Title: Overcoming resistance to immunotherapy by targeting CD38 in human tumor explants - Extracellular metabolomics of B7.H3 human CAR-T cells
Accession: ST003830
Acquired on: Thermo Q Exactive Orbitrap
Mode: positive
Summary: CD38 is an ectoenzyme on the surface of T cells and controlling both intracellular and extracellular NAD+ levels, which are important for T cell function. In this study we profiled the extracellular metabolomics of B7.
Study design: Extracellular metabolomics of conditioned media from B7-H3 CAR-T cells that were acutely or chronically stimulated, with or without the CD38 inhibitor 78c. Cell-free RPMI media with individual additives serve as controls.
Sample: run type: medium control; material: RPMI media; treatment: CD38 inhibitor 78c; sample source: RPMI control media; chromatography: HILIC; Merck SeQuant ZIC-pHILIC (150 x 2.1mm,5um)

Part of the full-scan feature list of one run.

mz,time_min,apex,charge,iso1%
157.072,6.36,6.4e5,-,-
183.077,6.36,5.7e5,-,-
107.066,6.36,4.9e5,-,-
150.042,6.36,4.5e5,-,-
164.092,6.36,3.5e5,-,-
150.053,6.38,3.3e6,-,-
150.065,6.38,2.8e6,-,-
167.082,6.38,2.7e6,-,-
158.068,6.38,2.2e6,-,-
151.055,6.38,1.3e6,-,-
151.064,6.38,8.6e5,-,-
140.044,6.38,7.2e5,-,-
232.101,6.38,6.9e5,-,-
177.102,6.38,6.1e5,-,-
85.029,6.38,6.0e5,-,-
103.058,6.38,4.4e5,-,-
105.001,6.38,3.7e5,-,-
150.109,6.40,8.0e5,-,-
133.037,6.40,7.7e5,-,-
75.026,6.40,4.5e5,-,-
74.024,6.40,4.2e5,-,-
150.053,6.42,2.9e6,-,-
208.118,6.42,2.0e6,-,-
205.082,6.42,5.5e5,-,-
150.038,6.42,4.1e5,-,-
150.011,6.44,5.7e5,-,-
73.076,6.44,4.7e5,-,-
172.108,6.46,1.9e6,-,-
253.080,6.46,8.5e5,-,-
203.082,6.46,7.1e5,-,-
157.097,6.46,5.1e5,-,-
156.077,6.46,5.0e5,-,-
195.077,6.46,4.6e5,-,-
125.071,6.48,3.2e6,-,-
90.055,6.48,2.2e6,-,-
238.109,6.48,6.5e5,-,-
199.064,6.48,4.5e5,-,-
126.055,6.48,4.1e5,-,-
253.109,6.50,1.2e6,1,14
186.076,6.50,7.6e5,-,-
373.113,6.50,5.3e5,-,-
217.118,6.50,5.3e5,-,-
90.091,6.51,3.1e6,1,6
374.109,6.51,1.0e6,-,-
275.091,6.51,9.1e5,-,-
270.135,6.51,7.9e5,-,-
273.108,6.51,6.5e5,-,-
213.124,6.51,6.5e5,-,-
323.183,6.51,5.7e5,-,-
374.136,6.51,3.7e5,-,-
266.075,6.53,2.1e6,1,11
487.179,6.53,2.0e6,1,27
221.113,6.53,1.1e6,1,15
263.124,6.53,6.2e5,-,-
171.149,6.53,4.9e5,-,-
130.061,6.53,4.7e5,-,-
149.071,6.53,3.6e5,-,-
113.048,6.53,3.5e5,-,-
232.082,6.55,2.5e6,1,11
204.087,6.55,1.5e6,-,-
74.060,6.55,4.8e5,-,-
230.102,6.57,6.3e5,-,-
141.066,6.59,3.7e6,1,8
178.123,6.59,9.2e5,-,-
269.125,6.59,7.3e5,-,-
159.077,6.61,3.0e6,1,8
245.096,6.61,1.5e6,-,-
113.054,6.61,1.1e6,-,-
196.145,6.61,1.1e6,-,-
178.108,6.61,6.1e5,-,-
348.067,6.61,4.1e5,-,-
261.108,6.63,1.3e6,-,-
222.097,6.63,6.7e5,-,-
234.077,6.67,1.4e6,-,-
189.087,6.67,6.6e5,-,-
245.113,6.67,5.2e5,-,-
168.139,6.67,5.1e5,-,-
314.107,6.67,4.6e5,-,-
239.139,6.69,1.9e6,1,15
119.082,6.69,1.4e6,-,-
160.097,6.69,1.0e6,-,-
228.196,6.69,1.0e6,-,-
264.108,6.69,7.5e5,1,19
214.119,6.69,7.1e5,-,-
276.090,6.69,6.4e5,-,-
177.087,6.69,6.2e5,-,-
222.088,6.69,3.8e5,-,-
340.114,6.69,3.5e5,-,-
294.101,6.71,3.1e6,-,-
172.133,6.71,2.4e6,1,10
114.092,6.71,1.7e6,-,-
166.098,6.71,1.7e6,1,11
166.108,6.71,8.5e5,-,-
286.105,6.71,6.9e5,-,-
111.055,6.71,5.6e5,-,-
186.096,6.71,5.3e5,-,-
155.107,6.71,3.7e5,-,-
137.071,6.73,1.0e6,-,-
129.066,6.73,5.0e5,-,-
212.104,6.73,4.6e5,-,-
